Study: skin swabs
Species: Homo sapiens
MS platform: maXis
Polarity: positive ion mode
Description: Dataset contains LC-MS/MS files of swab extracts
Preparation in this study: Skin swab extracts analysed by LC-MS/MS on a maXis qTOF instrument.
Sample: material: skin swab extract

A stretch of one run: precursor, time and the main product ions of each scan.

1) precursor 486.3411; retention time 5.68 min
109.063 20
129.086 27
131.062 21
139.113 19
170.109 21
177.131 19
178.132 18
189.132 18
193.133 18
199.123 23
206.105 26
320.191 23
332.251 19
364.193 24
374.932 18
378.197 26
438.314 19
486.341 100

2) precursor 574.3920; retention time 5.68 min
123.083 10
187.116 10
203.095 11
209.129 10
258.281 11
259.123 13
261.121 16
288.207 12
315.193 11
351.235 11
371.226 13
393.217 11
417.221 10
513.325 13
554.352 11
572.325 12
572.392 14
574.394 100

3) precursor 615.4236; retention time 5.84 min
297.203 66
298.207 11
341.208 100
342.212 24
343.216 3
382.235 6

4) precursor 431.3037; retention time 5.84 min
157.093 10
175.113 10
203.110 41
223.050 20
227.041 11
239.132 25
257.139 35
275.161 13
294.193 100
294.698 56
314.706 50
315.212 17
315.720 17
331.177 39
349.187 23
372.204 11
429.313 33
431.305 32

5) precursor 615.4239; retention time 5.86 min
133.078 5
177.110 6
205.149 4
221.135 5
293.207 6
295.139 4
297.202 79
298.209 6
315.717 4
323.193 6
324.203 5
339.200 6
341.140 6
341.208 100
342.213 19
343.213 8
382.229 6
597.418 4

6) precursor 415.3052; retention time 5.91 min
83.086 54
159.113 56
161.135 79
163.113 54
187.120 52
189.160 55
191.177 67
201.143 52
205.190 73
218.129 52
225.124 52
269.179 52
306.174 65
313.234 52
337.294 76
357.195 58
381.312 100
413.261 69

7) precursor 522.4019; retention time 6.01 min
133.086 2
184.072 11
212.238 2
240.231 100
241.235 15
478.378 17
479.374 3
494.403 2
514.285 2
522.400 68

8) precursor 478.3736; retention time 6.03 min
89.057 2
212.236 3
240.231 100
241.235 14
434.347 9
435.356 3
450.375 3
478.372 66

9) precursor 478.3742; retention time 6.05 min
195.106 16
225.153 11
228.147 10
229.218 12
240.233 100
241.237 23
255.249 14
263.159 11
343.256 11
355.282 15
393.161 17
394.183 12
399.312 55
411.175 18
434.340 15
435.372 12
444.421 15
478.373 67

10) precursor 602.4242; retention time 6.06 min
89.060 1
133.087 5
145.108 2
177.111 1
206.137 1
215.171 1
252.191 2
254.249 1
273.238 2
283.177 1
349.183 10
350.186 1
358.131 1
517.370 3
600.384 2
600.461 2
600.879 1
602.424 100

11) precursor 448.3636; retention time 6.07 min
254.247 100
255.248 15
256.253 2
448.359 14

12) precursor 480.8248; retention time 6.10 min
89.057 24
133.086 28
134.085 15
177.111 60
185.190 14
221.143 21
229.215 13
239.146 13
333.185 14
355.280 37
399.306 100
400.310 30
435.235 27
437.230 19
472.316 14
478.276 22
478.378 14
479.283 25

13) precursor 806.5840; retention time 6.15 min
117.091 4
133.083 9
177.115 7
217.140 3
273.243 10
342.201 3
347.193 4
372.225 3
389.217 4
421.224 4
435.231 5
449.139 4
483.355 3
501.256 5
647.353 3
803.512 7
804.508 5
806.584 100

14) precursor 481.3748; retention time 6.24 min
89.059 11
131.107 5
133.084 11
134.086 4
177.115 10
185.187 5
221.134 9
229.216 17
230.217 6
235.150 5
243.228 14
273.249 6
287.256 7
399.307 100
400.310 25
401.315 4
479.267 7
481.376 18

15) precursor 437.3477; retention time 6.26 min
87.080 20
103.076 20
109.101 95
121.101 30
133.082 22
159.113 22
177.110 51
191.183 24
195.121 37
201.161 24
205.188 24
229.210 17
235.165 30
243.233 100
244.237 19
301.217 19
383.289 23
437.347 54

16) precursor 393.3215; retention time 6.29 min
93.068 47
107.089 61
119.095 58
151.112 59
163.122 61
169.101 45
177.184 49
182.974 50
185.189 100
186.190 45
194.128 46
239.145 42
276.015 49
333.193 45
335.169 51
349.293 56
350.286 54
391.280 80

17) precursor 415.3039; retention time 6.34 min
85.105 2
89.059 2
131.068 1
139.035 2
209.114 1
235.200 1
261.138 1
265.151 2
274.107 1
280.700 1
305.153 1
333.302 3
375.179 1
396.333 1
399.278 2
413.248 31
413.304 4
415.302 100

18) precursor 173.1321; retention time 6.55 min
128.950 15
131.084 15
132.091 3
133.933 10
143.088 18
149.939 17
155.965 13
173.129 100

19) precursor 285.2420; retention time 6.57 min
83.084 28
99.073 44
109.103 38
123.115 28
129.103 34
137.023 39
167.940 24
191.178 42
195.138 41
196.102 30
225.189 21
241.106 38
243.226 44
249.220 38
251.088 22
266.260 35
283.201 36
285.240 100

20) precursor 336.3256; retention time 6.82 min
95.081 13
128.108 11
135.120 13
136.122 11
148.127 11
175.147 12
196.174 11
217.043 11
233.229 10
235.243 16
238.223 12
239.237 12
275.305 13
276.245 11
301.280 17
319.303 100
320.299 20
336.329 72

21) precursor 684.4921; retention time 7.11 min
117.090 3
171.138 100
172.142 15
187.132 3
213.108 2
221.135 5
235.155 2
269.263 2
333.210 2
353.278 2
381.270 2
423.316 2
659.409 2
667.469 3
680.367 2
682.394 3
682.454 3
684.492 75

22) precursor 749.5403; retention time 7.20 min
103.074 2
189.051 1
251.044 1
303.226 1
374.327 1
391.196 1
400.202 1
417.294 1
445.282 1
538.809 1
559.276 1
643.278 1
709.423 1
730.004 1
745.631 1
746.571 1
747.494 1
749.537 100

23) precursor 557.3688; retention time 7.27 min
81.066 3
101.056 3
102.067 3
103.078 8
117.097 4
177.111 4
325.878 4
346.754 3
479.394 29
480.398 8
497.362 8
499.365 4
554.370 21
554.412 4
554.863 13
555.364 8
555.511 6
557.366 100

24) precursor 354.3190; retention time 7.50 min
97.099 7
117.070 8
123.116 7
127.097 5
130.075 5
145.105 8
153.135 6
167.177 7
243.064 5
295.284 9
313.292 14
314.293 8
325.208 6
331.302 55
332.310 6
335.305 7
350.322 5
354.317 100

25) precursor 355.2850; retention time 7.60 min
95.087 2
101.041 2
107.055 2
109.101 4
113.075 2
120.039 2
127.112 8
128.116 3
155.143 6
172.987 1
207.180 1
235.205 1
256.254 1
293.263 2
295.288 1
331.305 17
332.305 6
355.284 100

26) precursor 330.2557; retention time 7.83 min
111.116 1
138.145 1
149.137 1
196.195 1
256.260 1
286.905 1
330.255 100

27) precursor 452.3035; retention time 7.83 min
89.063 9
97.100 7
98.972 8
103.077 9
117.089 8
135.077 7
139.069 7
206.145 8
209.154 8
229.186 7
232.126 9
309.182 9
318.766 8
368.188 8
417.346 7
449.309 11
450.423 7
452.305 100

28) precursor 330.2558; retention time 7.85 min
117.091 3
197.863 3
239.236 2
259.096 3
288.241 3
308.917 4
328.339 2
330.256 100

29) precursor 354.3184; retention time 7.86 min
95.013 5
103.054 6
120.085 5
129.073 8
145.100 6
147.084 4
216.176 8
251.264 7
253.240 5
294.867 6
296.290 5
313.287 25
313.903 4
331.206 5
331.303 48
332.304 16
333.306 6
354.319 100

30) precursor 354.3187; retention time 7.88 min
99.059 13
101.050 5
113.079 18
115.078 5
117.073 11
118.077 5
127.098 6
140.084 5
141.111 5
147.078 5
230.081 4
251.273 7
295.280 6
313.293 7
313.347 6
331.304 66
349.313 8
354.319 100

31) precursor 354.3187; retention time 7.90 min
89.042 5
97.049 15
99.063 16
111.062 6
112.066 4
113.077 5
114.076 4
147.082 6
179.142 5
258.225 4
295.279 6
313.290 18
314.301 7
331.302 82
332.304 27
333.300 6
349.318 4
354.322 100

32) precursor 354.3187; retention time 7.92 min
95.017 6
98.061 7
99.061 9
100.068 6
101.039 16
111.076 5
113.075 10
114.079 7
117.069 5
164.924 5
197.227 6
228.119 5
295.288 12
313.294 12
331.304 61
332.304 21
349.303 5
354.316 100

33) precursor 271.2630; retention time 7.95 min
135.111 5
219.987 28
220.998 28
237.997 22
271.263 100

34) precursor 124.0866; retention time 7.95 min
96.044 7
124.086 100

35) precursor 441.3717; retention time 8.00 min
93.074 23
125.103 27
147.119 36
149.133 41
163.147 33
165.106 22
191.179 26
203.179 44
217.192 47
228.124 24
274.255 28
340.303 24
364.311 29
381.321 30
423.358 100
425.377 48
439.268 25
439.325 60

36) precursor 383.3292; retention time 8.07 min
111.115 10
176.146 9
183.114 8
185.137 19
195.120 10
198.143 13
211.103 9
213.157 10
217.153 8
225.159 21
257.222 8
285.257 10
365.314 33
366.321 12
368.393 8
381.269 10
381.332 15
383.328 100

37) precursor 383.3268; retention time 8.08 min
82.076 26
109.098 25
143.094 36
170.159 29
183.174 100
185.177 42
214.174 44
219.205 25
225.168 33
255.206 45
271.227 32
288.247 38
291.174 32
298.180 53
329.206 26
343.253 28
365.324 35
380.867 24

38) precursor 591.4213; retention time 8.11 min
191.130 2
213.106 3
243.231 2
268.156 3
281.250 2
329.195 3
334.177 2
361.218 2
423.305 10
424.314 2
518.519 2
576.689 2
588.377 2
588.453 3
589.368 3
589.415 4
589.457 7
591.422 100

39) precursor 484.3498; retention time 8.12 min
80.948 29
81.031 98
82.943 18
115.110 73
117.091 63
173.152 100
174.156 28
185.138 18
231.194 70
271.265 22
273.168 27
347.282 44
369.257 26
371.237 20
423.313 35
428.315 19
481.366 42
482.368 36

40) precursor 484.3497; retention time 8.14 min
80.943 45
81.031 54
95.085 32
115.108 100
117.089 68
173.150 87
174.153 34
175.129 38
214.157 31
231.200 55
272.205 36
347.275 46
371.240 41
423.319 45
424.067 30
481.368 87
482.331 31
482.362 80

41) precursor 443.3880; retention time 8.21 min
107.084 23
109.101 98
121.097 24
127.109 46
135.116 22
147.118 23
177.164 100
179.175 31
189.160 36
190.166 25
191.182 43
203.177 60
229.194 25
299.269 36
407.374 78
408.378 29
425.384 64
426.396 21

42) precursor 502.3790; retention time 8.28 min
115.110 60
117.089 90
117.109 22
173.150 57
175.131 100
176.133 18
177.142 17
231.156 20
233.177 27
235.060 24
259.204 26
301.298 29
367.272 24
409.291 21
440.811 20
464.010 23
499.405 65
500.357 31

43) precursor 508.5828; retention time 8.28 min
80.946 6
115.119 8
117.090 15
118.092 7
228.113 9
229.175 6
256.303 7
256.997 6
270.316 10
291.216 7
309.219 5
322.013 6
361.741 7
398.250 6
416.954 5
457.042 7
506.371 7
508.578 100

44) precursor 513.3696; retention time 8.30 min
81.031 57
115.112 48
117.090 55
133.085 27
173.154 100
175.136 27
185.133 23
231.197 21
255.155 16
272.198 13
301.220 15
347.279 25
348.286 14
369.258 17
407.305 13
427.305 13
429.280 30
487.315 18

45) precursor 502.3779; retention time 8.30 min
80.950 8
89.061 11
99.077 12
115.076 17
115.111 48
117.091 100
118.093 22
173.153 65
175.132 94
176.134 10
203.160 9
231.193 16
233.174 73
291.218 25
331.300 8
451.384 8
499.401 18
500.392 14

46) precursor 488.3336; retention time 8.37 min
89.073 2
133.084 4
155.098 3
178.115 3
248.049 3
266.251 3
305.158 2
328.270 3
351.195 3
360.307 2
419.259 2
437.226 4
445.362 3
477.345 2
481.259 3
485.365 3
485.852 3
488.331 100

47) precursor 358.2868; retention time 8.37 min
95.083 4
199.120 3
214.869 4
221.015 5
228.111 2
255.873 4
278.221 5
297.296 5
302.781 5
321.050 3
322.011 2
324.006 1
335.813 3
341.214 3
356.311 4
356.348 4
358.289 100

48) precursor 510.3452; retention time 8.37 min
115.110 13
117.091 13
157.121 5
173.153 24
188.097 5
228.118 10
233.172 8
278.705 6
281.303 7
291.216 5
294.221 8
375.312 6
486.337 6
490.020 5
491.392 8
507.375 6
508.362 7
508.580 100

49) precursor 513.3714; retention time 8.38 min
81.034 100
99.081 22
135.101 20
173.153 32
175.133 39
209.134 22
214.154 53
231.195 26
289.237 31
366.378 28
371.243 22
385.244 21
429.270 21
431.996 23
493.378 22
503.356 23
510.582 31
513.371 58

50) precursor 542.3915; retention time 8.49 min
81.030 18
115.111 81
116.113 12
117.089 50
173.152 100
175.135 14
214.156 18
231.194 34
233.174 22
243.171 17
289.239 10
347.277 11
369.263 12
371.238 16
372.239 9
429.278 23
445.308 15
487.336 16

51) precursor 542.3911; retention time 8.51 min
81.031 57
101.096 14
115.110 75
117.091 38
173.153 100
174.158 18
175.131 21
185.132 35
214.155 45
231.197 60
233.175 20
272.201 14
289.237 21
311.219 17
347.278 29
371.239 13
429.282 13
487.321 15

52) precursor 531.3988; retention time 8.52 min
99.080 5
100.081 4
101.095 12
115.071 3
115.112 40
116.113 10
117.090 100
118.089 6
173.154 47
175.131 69
176.134 9
203.166 3
231.195 5
233.146 4
233.174 48
291.214 14
349.256 9
407.305 9

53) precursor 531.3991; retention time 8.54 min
101.095 11
115.111 90
117.091 100
118.098 10
131.109 7
145.118 9
173.153 74
174.153 12
175.134 57
176.133 14
233.172 35
234.183 8
291.214 44
291.262 8
292.214 7
349.259 11
362.191 8
365.271 10

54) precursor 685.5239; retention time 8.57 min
117.093 24
127.147 27
163.111 16
171.139 16
175.130 23
193.123 19
227.202 15
235.175 18
251.181 18
261.224 100
319.265 69
320.261 15
320.289 13
377.300 14
682.535 18
683.460 16
683.539 21
685.533 42

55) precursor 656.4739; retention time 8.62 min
89.057 6
113.092 6
133.084 6
218.185 8
228.120 100
229.122 17
251.037 7
256.104 7
261.221 8
265.169 6
283.270 7
300.218 7
309.268 7
343.316 6
367.288 6
421.229 7
451.329 7
569.397 6

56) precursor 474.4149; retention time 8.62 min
98.985 77
121.008 66
138.899 100
143.102 64
167.982 63
177.110 64
191.182 69
223.114 66
244.094 58
291.254 77
329.188 85
433.309 69
452.973 47
458.412 60
459.280 55
471.404 54
472.341 63
472.396 50

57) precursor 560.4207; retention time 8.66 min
89.057 8
101.096 22
115.075 20
115.111 89
117.090 100
173.117 9
173.153 81
175.132 82
175.174 8
176.133 10
231.197 7
233.172 37
245.219 7
289.241 9
291.217 23
349.259 13
425.306 8
443.334 7

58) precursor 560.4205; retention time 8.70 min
99.079 6
101.095 11
115.073 13
115.111 83
117.090 100
118.091 7
158.115 4
173.152 80
174.157 8
175.133 85
176.131 6
215.162 4
231.196 10
233.175 42
234.179 8
291.217 22
349.254 21
407.294 5

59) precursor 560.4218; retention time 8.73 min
99.081 6
101.098 11
115.078 8
115.111 81
117.091 100
118.093 14
135.104 6
157.124 13
173.153 51
175.133 61
231.154 6
231.195 15
233.174 58
291.219 23
349.255 10
367.265 6
407.308 5
557.427 19

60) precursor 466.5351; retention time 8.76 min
89.057 3
151.149 2
199.170 2
212.230 2
217.009 1
250.928 1
261.102 2
263.152 2
265.015 2
270.310 2
298.343 6
307.188 1
325.236 1
336.995 1
413.807 2
449.437 2
464.313 1
466.533 100

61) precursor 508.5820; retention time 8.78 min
171.139 11
197.143 3
223.206 5
228.116 6
229.168 7
239.201 4
250.172 3
256.305 4
270.807 5
284.324 5
296.331 4
298.340 5
405.354 4
449.366 5
490.335 3
506.446 7
506.487 4
508.579 100

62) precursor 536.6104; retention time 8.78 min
228.119 8
253.034 6
281.293 13
282.279 100
283.285 11
284.300 6
285.300 6
299.305 14
300.313 8
371.090 6
381.801 6
471.791 15
489.806 13
490.807 11
512.822 8
519.438 6
534.231 6
536.611 98

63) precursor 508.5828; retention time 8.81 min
127.109 3
171.217 3
172.931 3
176.151 3
228.120 3
255.042 4
256.295 6
271.259 4
271.321 4
316.183 4
328.997 3
332.292 3
382.051 3
392.319 3
471.163 3
506.320 3
506.434 3
508.581 100

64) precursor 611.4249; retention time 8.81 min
89.058 2
97.067 2
111.116 2
117.092 2
173.153 2
193.145 2
214.154 2
272.203 3
494.304 2
513.365 2
529.390 2
550.620 2
592.485 2
608.464 2
608.939 4
609.337 2
609.457 2
611.424 100

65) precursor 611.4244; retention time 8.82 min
115.109 2
117.090 1
173.153 2
214.158 1
223.167 1
228.113 2
231.193 1
289.229 1
301.223 1
359.212 1
369.271 2
441.293 1
442.298 1
550.626 2
608.703 1
608.939 5
609.451 5
611.422 100

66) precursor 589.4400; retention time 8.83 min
99.079 15
115.077 15
115.109 60
116.115 12
117.090 100
157.124 10
173.154 60
175.133 88
203.162 12
231.198 16
233.172 48
235.055 12
271.264 10
291.217 12
310.319 10
318.201 10
407.306 17
587.556 23

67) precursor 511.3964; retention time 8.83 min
131.087 6
138.907 7
228.117 20
256.303 6
283.846 7
284.326 11
298.341 8
318.790 5
358.297 6
371.995 6
382.329 5
467.444 7
474.218 7
508.579 100
509.352 6
509.582 48
509.856 6
511.393 45

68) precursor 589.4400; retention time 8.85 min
99.079 14
101.096 10
115.075 11
115.111 71
116.116 8
117.090 100
118.093 8
173.152 68
174.155 9
175.132 64
176.138 10
233.174 41
291.216 10
292.225 9
349.260 9
407.298 7
587.544 11
589.433 10

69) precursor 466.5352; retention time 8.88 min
126.045 2
133.087 2
214.263 2
221.138 2
228.119 3
273.247 1
276.173 1
285.075 1
297.977 1
299.349 2
348.968 1
376.004 1
387.302 1
399.790 1
405.258 1
407.359 1
420.937 1
466.534 100

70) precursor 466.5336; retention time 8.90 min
149.035 2
197.042 2
214.250 2
227.035 1
228.121 2
298.041 1
298.364 2
358.940 1
369.171 1
374.073 1
420.309 1
432.711 1
436.190 1
464.146 1
466.534 100

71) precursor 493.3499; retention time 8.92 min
167.014 10
179.183 10
197.206 10
228.121 12
251.270 10
286.085 10
311.933 10
318.782 14
319.799 10
327.257 11
334.803 11
426.801 15
451.783 10
460.113 11
487.809 11
489.799 15
491.388 56
493.348 100

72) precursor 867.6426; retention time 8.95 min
97.067 4
117.087 6
200.100 6
227.200 100
228.204 13
263.047 5
271.228 11
339.272 8
409.988 6
578.063 9
601.281 5
649.423 5
685.513 5
744.815 5
780.554 6
787.543 5
864.553 6
865.612 10

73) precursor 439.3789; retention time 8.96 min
93.068 1
95.083 2
97.101 1
123.111 1
133.100 1
183.174 12
184.180 1
215.185 1
217.187 1
219.153 1
271.229 1
275.119 1
435.655 1
439.377 100

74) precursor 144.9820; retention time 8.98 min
103.954 37
121.966 100
123.964 7
131.961 14
131.986 14
133.959 8
144.981 97
